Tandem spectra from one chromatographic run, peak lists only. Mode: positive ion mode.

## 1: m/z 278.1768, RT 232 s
m/z	abundance
91.0215	51.07
105.0410	58.89
115.0258	18.82
117.0422	59.52
129.0425	24.38
155.0626	25.17
179.0631	38.45
191.0660	100.00
192.0698	20.70
193.0816	21.30
203.0672	33.01
204.0729	31.98
205.0577	21.18
205.0816	50.05
218.0916	78.61
233.1153	82.32
251.0690	39.11
278.1777	29.57

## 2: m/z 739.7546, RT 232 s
m/z	abundance
86.0644	46.75
120.0534	23.86
150.0342	33.74
183.1302	24.62
189.0671	95.02
199.0885	32.42
211.1256	30.79
227.0859	70.56
245.1124	26.61
263.1274	64.06
342.1718	35.01
441.3016	25.63
455.2613	45.68
489.2364	36.60
583.3212	100.00
584.3248	43.82
718.3594	33.06
737.3902	25.63

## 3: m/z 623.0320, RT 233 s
m/z	abundance
171.0549	5.11
189.0667	23.39
229.1374	8.74
269.9219	4.65
289.9306	4.76
331.9438	10.70
351.9503	7.93
393.9630	22.20
413.9710	13.49
415.9661	13.18
455.9834	18.98
457.9768	5.55
475.9889	22.98
477.9852	39.95
540.0040	94.84
541.0060	9.27
558.0154	31.48
623.0321	100.00

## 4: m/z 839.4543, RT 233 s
m/z	abundance
86.0637	19.15
169.1126	23.28
189.0675	33.11
227.0860	31.45
263.1259	23.82
310.1296	23.65
360.1841	19.93
381.2050	39.18
409.2015	85.16
410.2030	20.17
480.2785	25.29
489.2373	29.49
508.2743	100.00
509.2769	32.47
583.3223	44.80
584.3150	29.44
607.3474	40.16
608.3477	14.82

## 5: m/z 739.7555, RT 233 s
m/z	abundance
70.0305	17.79
86.0640	30.22
120.0537	21.79
183.1300	16.26
189.0672	100.00
211.1248	23.41
227.0855	31.57
229.1368	31.23
263.1253	34.59
441.3000	15.93
455.2586	15.89
583.3217	29.86
644.0115	22.23
718.3638	50.78
718.8651	38.60
719.3716	15.45
736.4112	37.65
737.4145	15.93

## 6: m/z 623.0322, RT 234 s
m/z	abundance
189.0670	12.19
269.9226	4.84
289.9317	6.93
329.9472	5.14
331.9435	11.31
351.9503	9.69
373.9566	5.39
393.9634	22.90
413.9713	15.14
415.9664	15.56
455.9822	20.33
457.9781	7.36
475.9890	22.48
477.9854	36.36
540.0040	100.00
541.0060	10.91
558.0152	32.96
623.0322	96.15

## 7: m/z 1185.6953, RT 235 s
m/z	abundance
189.0670	14.71
229.1381	12.60
318.1350	16.09
360.1812	12.96
431.2228	21.09
488.2488	14.75
573.3375	21.56
601.3354	57.42
602.3397	17.65
714.4189	17.42
771.4456	9.70
789.4163	67.53
790.4180	24.04
827.5032	17.09
997.6134	41.60
998.6087	20.41
999.6137	9.65
1185.6949	100.00

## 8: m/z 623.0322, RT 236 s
m/z	abundance
189.0672	8.65
269.9230	4.59
289.9313	6.47
331.9445	12.31
351.9524	8.53
373.9557	4.61
393.9636	24.36
413.9705	13.74
415.9684	12.96
455.9827	21.12
457.9803	6.31
475.9900	22.32
477.9862	36.04
478.9856	4.42
540.0038	96.91
541.0064	9.58
558.0154	34.30
623.0320	100.00

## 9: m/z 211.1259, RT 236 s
m/z	abundance
70.0299	51.66
72.0087	5.76
86.0652	24.93
92.9892	6.23
98.0289	72.80
104.9817	6.94
114.0634	55.86
127.0609	15.61
138.1033	71.00
153.0420	16.56
154.0493	100.00
155.0551	8.59
155.1302	24.29
166.1023	7.10
167.0374	11.75
183.1292	30.37
194.0952	10.33
211.1252	70.12

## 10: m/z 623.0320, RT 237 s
m/z	abundance
189.0670	26.73
269.9229	4.67
289.9298	5.78
331.9435	10.19
351.9514	8.34
353.9465	4.64
373.9576	4.98
393.9625	22.15
413.9711	13.46
415.9659	15.63
455.9822	19.92
457.9794	6.53
475.9903	22.15
477.9863	41.41
540.0041	98.96
541.0067	9.08
558.0154	36.87
623.0317	100.00

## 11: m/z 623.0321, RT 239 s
m/z	abundance
189.0677	7.97
269.9224	4.40
289.9301	8.10
331.9444	11.90
351.9510	9.23
353.9476	5.15
393.9633	21.57
395.9604	4.90
413.9695	13.84
415.9659	13.48
455.9836	18.98
457.9771	6.39
475.9899	22.08
477.9848	39.19
540.0037	100.00
541.0062	10.88
558.0154	33.76
623.0311	95.01

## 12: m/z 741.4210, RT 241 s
m/z	abundance
86.0645	2.18
183.1287	3.95
211.1258	2.71
227.1010	10.53
231.1533	4.66
255.0982	51.07
256.1012	6.74
283.0951	100.00
284.0982	18.42
380.1530	92.14
381.1555	23.86
382.1588	3.34
441.3029	2.12
465.2462	8.36
466.2456	2.92
493.2413	23.75
494.2438	8.55
606.3281	4.94

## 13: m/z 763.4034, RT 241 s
m/z	abundance
86.0643	1.82
120.0534	2.24
189.0667	3.67
283.0944	3.72
364.2116	4.55
380.1532	4.02
463.2836	19.93
464.2886	4.64
533.2319	2.70
551.2451	2.84
618.3297	3.76
646.3207	5.95
647.3171	2.41
664.3353	16.33
665.3379	4.61
745.3917	9.51
746.3965	4.96
763.4033	100.00

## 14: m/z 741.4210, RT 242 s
m/z	abundance
86.0640	3.41
120.0522	3.10
183.1277	4.86
211.1256	4.12
227.1016	12.05
231.1543	4.39
255.0977	57.71
256.1017	9.41
283.0952	100.00
284.0988	20.91
285.0993	2.71
380.1527	92.29
381.1556	19.58
382.1599	3.01
465.2457	9.58
493.2416	22.75
494.2440	7.48
606.3282	4.37

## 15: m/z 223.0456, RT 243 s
m/z	abundance
73.0121	6.52
74.9925	3.96
91.0255	2.56
130.9745	3.44
151.0002	5.31
169.0139	10.59
190.9814	51.37
191.9811	8.43
192.9813	6.92
194.9781	2.94
196.9569	6.77
198.9715	2.89
207.0132	68.02
208.0146	9.69
208.9940	100.00
209.9937	11.16
210.9899	8.51
214.9681	4.76

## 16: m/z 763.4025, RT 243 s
m/z	abundance
70.0301	16.80
86.0266	11.71
86.0636	15.78
120.0535	25.10
129.0754	18.35
143.0942	13.45
169.1135	12.92
171.0550	10.76
189.0669	26.83
227.0886	10.70
229.1367	10.88
244.1134	14.11
263.1248	19.79
463.2860	22.41
664.3327	16.67
745.3916	17.81
746.3994	11.30
763.4017	100.00

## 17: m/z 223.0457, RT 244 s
m/z	abundance
73.0121	3.17
112.9634	5.01
130.9751	6.85
132.9875	3.41
148.9880	6.14
150.9997	4.93
169.0139	4.93
189.0008	3.65
190.9814	62.35
191.9834	5.01
192.9780	6.17
194.9798	3.17
196.9577	3.46
207.0140	70.65
208.0150	9.34
208.9933	100.00
209.9918	10.17
210.9921	8.91

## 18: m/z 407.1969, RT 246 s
m/z	abundance
120.0532	1.03
129.0756	0.70
156.0170	0.73
170.0330	0.75
175.0508	0.74
197.1115	0.76
211.1258	0.55
308.1111	0.90
333.1567	0.62
350.1258	0.85
351.1317	17.48
352.1367	2.63
405.1781	0.59
405.2215	0.81
407.1970	100.00

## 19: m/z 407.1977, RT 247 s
m/z	abundance
102.0248	0.75
110.0421	1.25
120.0526	1.45
130.9748	0.92
157.0737	0.81
197.1088	0.99
211.1231	0.90
226.1312	0.71
297.0692	0.72
308.1089	1.43
322.1301	0.94
350.1297	1.46
351.1322	12.29
352.1343	2.37
369.1883	0.87
405.2148	2.04
405.2505	1.67
407.1968	100.00

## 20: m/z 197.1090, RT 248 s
m/z	abundance
70.0298	32.28
72.0461	19.02
98.0295	44.63
100.0440	6.18
124.0848	52.49
125.0891	7.78
130.9743	10.75
137.0465	13.24
141.1142	15.97
148.9860	5.46
153.0419	16.14
154.0504	100.00
155.0560	8.03
169.1115	30.10
180.0800	5.30
195.0953	6.98
197.1080	52.15

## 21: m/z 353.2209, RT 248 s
m/z	abundance
98.0649	10.09
130.9761	25.37
136.0479	7.30
145.0784	6.53
148.9876	7.01
167.0009	8.26
171.0458	6.92
173.1125	7.30
176.0890	6.34
183.0550	10.18
185.1092	15.57
195.0705	7.40
223.0326	20.08
267.1073	10.57
351.1689	14.99
351.2034	20.75
353.2208	100.00

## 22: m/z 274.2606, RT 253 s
m/z	abundance
70.0303	2.81
88.0433	10.22
91.0208	2.44
102.0616	3.06
105.0421	1.91
106.0568	6.27
130.9736	1.89
170.0389	1.64
218.0914	2.21
230.2317	1.77
256.2495	15.34
257.2538	2.91
274.2607	100.00

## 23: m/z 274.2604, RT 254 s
m/z	abundance
70.0304	2.53
88.0428	3.39
102.0620	3.69
106.0567	14.93
130.9762	3.09
148.9872	1.68
205.0215	1.85
230.2314	3.03
256.2476	15.16
257.2499	3.07
274.2601	100.00

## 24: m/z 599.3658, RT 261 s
m/z	abundance
70.0287	2.01
71.0508	2.64
86.0637	2.73
95.0547	2.92
109.0713	2.46
129.0763	4.09
137.1078	2.22
243.2174	3.51
284.0743	2.25
299.2468	100.00
300.2480	19.57
301.1040	11.57
301.2512	2.39
599.3640	3.86

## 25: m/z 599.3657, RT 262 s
m/z	abundance
70.0304	2.51
84.0488	4.05
86.0640	2.50
95.0535	2.90
127.0604	3.65
129.0754	4.36
155.0556	2.72
171.0558	2.01
243.2171	3.25
299.2461	100.00
300.2498	19.93
301.1048	10.78
302.1037	2.77
599.3658	3.33

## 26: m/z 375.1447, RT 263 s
m/z	abundance
81.0403	16.78
84.0482	69.04
92.9867	17.02
119.0588	27.20
120.0523	31.45
129.0759	63.82
130.9769	100.00
145.0798	25.29
148.9902	84.18
166.9551	23.65
167.0009	27.20
185.1093	20.34
194.9995	26.49
205.0173	22.22
223.0303	58.64
292.1579	51.07

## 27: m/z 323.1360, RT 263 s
m/z	abundance
84.0480	2.63
112.9622	2.26
130.9763	4.16
148.9886	8.60
159.0639	2.45
166.9970	2.23
187.0107	3.70
205.0236	2.08
209.0431	3.52
223.0289	2.54
233.0169	4.68
251.1114	22.42
323.1358	100.00

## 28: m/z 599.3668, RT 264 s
m/z	abundance
70.0301	8.44
84.0490	4.87
86.0639	4.77
116.0422	3.05
120.0531	4.37
125.1055	3.11
127.0637	2.85
129.0759	11.79
155.0619	3.51
169.1111	3.34
171.0548	2.88
186.0953	3.84
226.0972	3.21
243.2147	2.95
299.2460	100.00
300.2499	17.29
301.1050	12.92
599.3654	15.23

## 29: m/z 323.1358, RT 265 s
m/z	abundance
113.0308	2.13
130.9768	6.82
148.9903	4.32
167.0014	2.95
187.0075	3.10
193.0671	2.05
205.0193	4.90
246.9702	1.82
251.1090	30.44
252.1172	4.43
323.1352	100.00

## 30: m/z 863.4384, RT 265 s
m/z	abundance
86.0644	19.49
129.0758	39.65
188.0520	12.01
203.0635	10.80
231.0636	52.69
258.0928	12.25
274.1050	17.00
302.1065	33.84
333.1816	44.97
334.1855	10.96
399.1307	15.15
417.1367	100.00
418.1347	14.10
502.2295	16.44
530.2218	57.37
531.2293	25.78
629.2908	24.01
781.3577	15.23

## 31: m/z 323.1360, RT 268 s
m/z	abundance
130.9762	12.63
136.0090	3.43
136.8998	3.80
148.9882	11.08
167.0016	4.26
170.9707	4.11
205.0170	6.19
223.0301	4.68
233.0172	5.10
246.9596	6.66
251.1097	23.61
285.0035	3.49
323.1372	100.00

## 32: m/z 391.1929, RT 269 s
m/z	abundance
79.0221	4.20
113.0302	4.26
130.9747	7.06
148.9878	8.70
170.9885	4.75
211.0614	21.04
304.0955	4.44
318.1215	10.28
335.1194	6.20
336.1316	6.38
359.1618	23.41
360.1664	7.73
374.1835	43.24
375.1861	20.98
389.2128	7.24
391.1928	100.00

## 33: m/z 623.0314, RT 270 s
m/z	abundance
269.9233	4.55
289.9315	7.58
331.9439	13.54
333.9396	4.39
351.9503	8.90
353.9470	4.40
393.9632	21.86
395.9599	4.56
413.9707	14.08
415.9659	13.80
455.9832	19.47
457.9790	7.39
475.9896	22.06
477.9857	37.94
540.0042	100.00
541.0058	9.86
558.0148	33.47
623.0319	93.48

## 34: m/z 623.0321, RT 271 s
m/z	abundance
289.9308	6.76
291.9253	5.81
329.9471	4.54
331.9435	13.10
351.9518	9.83
373.9561	4.90
393.9632	22.82
413.9708	13.98
415.9674	13.29
455.9829	19.79
457.9795	6.89
475.9893	20.86
477.9852	36.38
478.9838	4.30
540.0036	100.00
541.0066	10.15
558.0149	34.11
623.0317	91.82

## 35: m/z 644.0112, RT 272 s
m/z	abundance
72.0469	4.30
102.0248	5.01
120.0519	8.54
130.9751	5.33
143.0660	4.56
169.1099	5.39
197.1129	5.58
211.1251	6.74
229.1067	4.43
231.1006	4.36
263.1237	5.46
342.2584	4.43
391.2012	8.73
437.1893	100.00
438.1899	19.07
439.1895	5.14
644.0133	18.16

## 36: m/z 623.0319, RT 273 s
m/z	abundance
287.9343	5.08
289.9317	5.83
331.9431	12.62
333.9410	4.97
351.9499	8.02
393.9633	21.20
395.9630	4.38
413.9696	14.48
415.9655	13.36
455.9837	19.60
457.9769	6.12
475.9901	23.36
477.9861	38.21
540.0045	100.00
541.0076	8.74
558.0170	32.35
623.0320	99.85

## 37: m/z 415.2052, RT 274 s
m/z	abundance
91.0231	3.99
107.0568	13.72
119.0579	100.00
120.0613	12.63
130.9755	2.02
135.0551	15.28
136.0597	2.72
148.9874	2.98

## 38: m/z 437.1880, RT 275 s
m/z	abundance
303.1089	2.73
375.1888	0.80
397.1736	26.49
398.1762	7.01
399.1789	0.86
415.1847	5.59
416.1893	1.29
437.1880	100.00

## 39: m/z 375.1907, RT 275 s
m/z	abundance
138.9958	1.99
154.9930	4.12
179.0315	5.07
195.0650	3.23
211.0607	18.16
212.0647	2.48
287.0976	2.25
302.1219	5.50
319.1256	10.21
320.1292	1.95
343.1633	48.78
344.1662	12.78
345.1636	3.06
358.1873	85.79
359.1906	24.21
360.1878	5.81
375.1907	100.00

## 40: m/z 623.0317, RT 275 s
m/z	abundance
289.9317	6.86
329.9475	3.98
331.9429	11.19
351.9512	7.30
353.9448	4.70
373.9574	4.10
393.9631	22.37
413.9707	14.23
415.9674	14.29
455.9824	18.66
457.9800	6.57
475.9900	21.85
477.9848	34.96
478.9800	4.22
540.0040	100.00
541.0053	10.41
558.0154	31.74
623.0320	96.63

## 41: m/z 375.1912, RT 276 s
m/z	abundance
126.9941	2.30
154.9927	5.08
179.0316	8.94
194.0566	2.44
195.0636	4.25
211.0605	20.85
212.0642	2.89
287.0979	3.37
302.1218	7.16
319.1256	10.54
320.1285	2.34
343.1633	63.48
344.1673	17.76
345.1635	4.22
358.1871	93.85
359.1908	24.63
360.1875	6.85
375.1904	100.00

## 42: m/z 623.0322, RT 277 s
m/z	abundance
269.9232	4.11
287.9351	4.29
289.9313	6.65
331.9427	10.75
351.9516	8.22
373.9572	4.43
393.9629	19.45
413.9716	11.71
415.9660	12.46
455.9827	17.55
457.9777	5.33
475.9883	20.47
477.9852	37.31
540.0028	99.95
541.0060	10.17
558.0143	34.21
623.0309	100.00

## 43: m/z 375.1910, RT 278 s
m/z	abundance
154.9922	5.51
179.0316	9.77
194.0568	2.32
195.0648	5.59
211.0604	18.35
212.0643	3.56
287.0964	2.48
302.1222	7.93
315.1303	2.42
319.1258	11.35
320.1285	2.33
343.1631	66.50
344.1663	17.55
345.1631	3.63
358.1874	100.00
359.1907	26.83
360.1880	5.90
375.1907	96.24

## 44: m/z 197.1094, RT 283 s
m/z	abundance
70.0305	29.44
72.0432	4.21
91.0234	5.38
98.0294	26.90
100.0452	8.43
105.0038	33.76
111.9975	5.27
119.0210	15.27
124.0846	31.76
135.0666	4.97
137.0433	4.27
141.1142	16.67
153.0404	7.08
154.0500	100.00
155.0560	6.14
169.1106	24.46
180.0805	4.33
197.1086	29.15

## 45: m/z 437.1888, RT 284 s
m/z	abundance
127.0611	2.38
210.1716	2.72
211.1259	2.38
229.1455	3.56
303.1095	14.50
304.1170	2.78
326.1939	4.19
390.0793	3.93
408.0920	4.19
435.2694	3.19
437.1871	100.00

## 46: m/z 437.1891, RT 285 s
m/z	abundance
70.0316	7.24
110.0421	5.07
120.0539	5.00
129.0785	4.18
135.0528	3.89
148.9856	6.71
183.1293	7.36
211.1237	4.48
229.1373	7.07
303.1048	11.83
371.2039	4.12
435.1982	4.18
435.2605	6.71
437.1876	100.00

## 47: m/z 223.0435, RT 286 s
m/z	abundance
91.0250	8.64
112.9626	11.14
130.9749	36.94
132.9365	8.64
148.9890	16.82
150.9490	12.38
151.0002	11.02
169.0113	12.38
170.9949	10.80
187.0037	7.61
190.9829	68.31
196.9554	18.98
207.0144	68.85
208.0147	16.25
208.9928	100.00
209.9920	9.77
210.9890	16.37

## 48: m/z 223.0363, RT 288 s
m/z	abundance
73.0126	21.24
98.9431	17.92
130.9738	34.74
148.9892	15.27
169.0117	14.60
190.9831	70.36
191.9818	22.57
207.0142	100.00
208.9919	53.76
209.9957	28.54

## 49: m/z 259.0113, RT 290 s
m/z	abundance
98.9464	18.03
112.9614	8.40
116.9560	6.01
118.9710	5.87
130.9746	100.00
131.9801	6.56
148.9879	66.26
166.9559	9.50
167.0010	30.74
183.0350	5.67
184.9667	7.79
217.0590	8.61
219.0799	5.12

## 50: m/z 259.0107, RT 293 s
m/z	abundance
98.9441	8.80
112.9611	13.68
120.0516	4.97
130.9758	100.00
131.9775	6.74
148.9882	73.88
155.0380	5.60
166.9575	4.82
166.9992	25.46
183.0367	6.31
184.9691	7.09
223.0349	4.90

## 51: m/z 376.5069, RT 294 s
m/z	abundance
112.9634	4.81
129.0762	6.38
130.9764	17.32
131.9799	4.41
148.9884	18.74
166.9572	5.67
167.0009	7.40
205.0162	4.00
223.0312	16.11
255.2175	100.00
256.2213	21.48
319.2227	3.34
358.1879	4.56
374.3223	7.95

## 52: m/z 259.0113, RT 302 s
m/z	abundance
98.9445	7.18
100.9613	4.64
112.9639	7.77
118.9732	10.90
130.9753	100.00
131.9783	4.57
134.9697	5.48
148.9882	81.54
166.9552	6.59
167.0015	33.15
184.9684	10.38
235.0698	4.70
257.2874	5.09

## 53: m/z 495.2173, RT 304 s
m/z	abundance
86.0292	3.56
105.0037	57.76
106.0072	6.44
130.9756	4.53
148.9870	3.74
154.9920	3.03
184.9701	2.55
195.0633	2.58
211.0608	19.96
373.1782	3.67
374.1794	3.56
439.1528	15.54
440.1526	4.87
441.1655	2.85
475.2007	2.88
478.2180	8.23
495.2155	100.00

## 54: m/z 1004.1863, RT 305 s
m/z	abundance
184.0905	3.31
212.0876	19.64
247.0953	4.78
248.0916	3.45
283.2497	3.60
326.1352	3.69
327.1203	18.27
344.0885	4.59
344.1472	100.00
345.1494	17.75
362.0945	3.98
509.1673	15.00
517.2067	3.55
608.2370	8.00
644.2643	13.21
645.2687	4.45
743.3605	4.97
1004.1818	3.69

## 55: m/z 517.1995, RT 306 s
m/z	abundance
110.0423	1.87
130.9756	2.28
140.0418	1.93
148.9864	2.39
150.9822	2.20
371.1538	1.93
515.3331	2.09
515.3670	4.10
517.1988	100.00

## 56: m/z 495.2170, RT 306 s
m/z	abundance
105.0041	58.74
106.0074	6.86
130.9760	2.50
154.9921	2.42
195.0640	5.94
211.0621	20.65
212.0627	5.58
342.1791	2.00
373.1773	4.61
439.1492	18.65
440.1562	5.08
441.1553	2.08
475.2021	2.25
478.2090	5.44
479.2166	2.28
493.2250	2.00
493.2721	2.28
495.2158	100.00

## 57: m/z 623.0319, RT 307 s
m/z	abundance
289.9315	6.27
290.9148	5.77
331.9442	13.42
333.9399	4.57
351.9512	8.10
353.9462	4.54
393.9637	24.04
413.9707	13.30
415.9669	12.88
455.9825	20.60
457.9804	6.97
475.9901	24.00
477.9856	38.28
478.9823	4.68
540.0041	100.00
541.0071	8.49
558.0143	35.99
623.0322	92.56

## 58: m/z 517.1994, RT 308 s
m/z	abundance
86.0639	4.67
130.9741	4.11
148.9886	3.86
155.0577	4.46
159.0690	3.60
515.2952	5.89
515.3664	5.89
517.1992	100.00

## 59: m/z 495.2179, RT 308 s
m/z	abundance
105.0036	84.62
106.0087	6.35
129.0747	5.17
130.9753	4.71
148.9894	8.25
154.9928	6.61
171.0391	7.53
195.0606	9.09
211.0617	17.99
327.2735	4.39
374.1748	5.69
439.1498	22.58
440.1571	8.84
478.2124	7.92
493.3016	4.32
495.2158	100.00

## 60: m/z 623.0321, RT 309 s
m/z	abundance
269.9219	4.44
287.9337	4.35
289.9309	7.95
331.9430	13.02
351.9513	8.17
353.9445	4.82
373.9569	4.76
393.9632	23.43
413.9704	16.07
415.9673	12.47
455.9830	20.48
457.9779	7.12
475.9884	23.82
477.9853	38.64
540.0041	100.00
541.0044	9.26
558.0150	33.84
623.0315	90.15

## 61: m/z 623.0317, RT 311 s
m/z	abundance
269.9237	3.99
289.9311	7.52
291.9246	4.19
331.9436	11.35
333.9409	4.52
351.9510	9.39
353.9473	4.98
393.9635	23.86
413.9702	11.73
415.9657	15.05
455.9827	20.44
457.9796	5.06
475.9893	22.06
477.9851	35.98
540.0040	100.00
541.0070	8.67
558.0158	31.35
623.0317	82.25

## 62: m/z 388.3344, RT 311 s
m/z	abundance
70.0315	3.25
71.0499	2.18
114.0634	10.52
130.9761	5.51
132.0755	71.19
133.0786	8.18
148.9879	4.01
150.0882	8.42
223.0382	2.02
255.2144	2.02
283.2502	100.00
284.2530	14.90
388.3358	17.08

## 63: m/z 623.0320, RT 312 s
m/z	abundance
125.9646	4.54
289.9298	6.51
290.9150	4.68
331.9427	12.03
351.9505	7.73
353.9468	5.02
393.9636	22.89
413.9701	14.90
415.9656	14.57
455.9822	19.76
457.9771	6.80
475.9899	22.09
477.9853	39.12
478.9864	4.65
540.0038	100.00
541.0074	9.31
558.0148	32.84
623.0321	95.23

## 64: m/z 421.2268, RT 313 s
m/z	abundance
98.9431	7.54
100.9604	11.62
130.9761	50.78
146.9577	62.70
148.9875	30.47
167.0012	15.09
203.0257	11.01
211.1229	6.83
221.0369	34.16
285.9416	6.83
321.1328	68.90
322.1385	7.95
331.9388	9.07
351.9540	6.83
393.9633	12.23
419.1770	52.59
419.2732	7.54
421.2264	100.00

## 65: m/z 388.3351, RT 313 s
m/z	abundance
84.0490	5.11
114.0635	10.17
130.9754	4.91
132.0767	65.92
133.0799	4.44
148.9887	8.73
150.0884	4.86
166.9982	3.62
225.0277	4.50
269.2313	4.03
283.2498	100.00
284.2564	16.53
285.2600	4.86
388.3338	23.24

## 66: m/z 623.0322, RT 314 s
m/z	abundance
289.9319	4.98
331.9444	11.41
333.9402	4.14
351.9519	8.70
353.9480	4.83
373.9548	4.58
393.9642	24.62
413.9712	14.40
415.9668	13.12
455.9821	16.62
457.9795	6.66
475.9894	21.60
477.9854	37.25
478.9873	5.06
540.0043	93.59
541.0076	8.76
558.0153	29.89
623.0318	100.00

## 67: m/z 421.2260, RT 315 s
m/z	abundance
98.9454	11.15
112.9620	15.49
130.9759	67.14
141.0620	12.01
146.9583	35.45
148.9887	60.94
167.0002	27.64
221.0402	36.33
321.1336	61.23
419.1815	15.92
421.2254	100.00

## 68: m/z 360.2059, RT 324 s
m/z	abundance
130.9755	11.83
148.9893	4.95
167.0020	6.43
283.2476	4.95
304.1372	5.17
324.3526	5.62
360.2052	100.00

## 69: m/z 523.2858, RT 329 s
m/z	abundance
129.0752	4.98
154.0379	2.96
292.1388	2.87
297.2684	2.83
299.2720	2.92
455.1985	4.29
467.2189	9.74
468.2214	3.26
521.3096	11.46
523.2829	100.00

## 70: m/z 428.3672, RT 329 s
m/z	abundance
84.0546	2.71
95.0561	2.93
99.0125	4.47
107.0548	3.21
109.0724	2.31
121.0721	5.46
135.0916	2.68
241.1996	2.16
309.2672	100.00
310.2716	26.17
311.2751	5.09
355.2054	2.44
428.3655	7.56

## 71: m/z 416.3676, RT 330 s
m/z	abundance
283.2498	54.05
284.2552	14.66
297.2668	100.00
298.2703	25.20
299.2724	2.30
416.3664	10.37

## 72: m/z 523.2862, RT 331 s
m/z	abundance
467.2223	11.77
468.2166	3.18
521.3102	6.21
523.2858	100.00

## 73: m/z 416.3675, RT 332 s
m/z	abundance
283.2501	64.21
284.2541	15.32
297.2670	100.00
298.2692	24.84
416.3699	5.58

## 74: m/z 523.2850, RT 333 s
m/z	abundance
467.2247	4.39
521.3076	15.49
523.2853	100.00

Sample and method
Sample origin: Staphylococcus sp.
Mass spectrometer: impact HD
Sample: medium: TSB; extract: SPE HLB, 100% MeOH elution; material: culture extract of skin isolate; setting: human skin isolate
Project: Human Skin Microbiome Isolates
Keywords: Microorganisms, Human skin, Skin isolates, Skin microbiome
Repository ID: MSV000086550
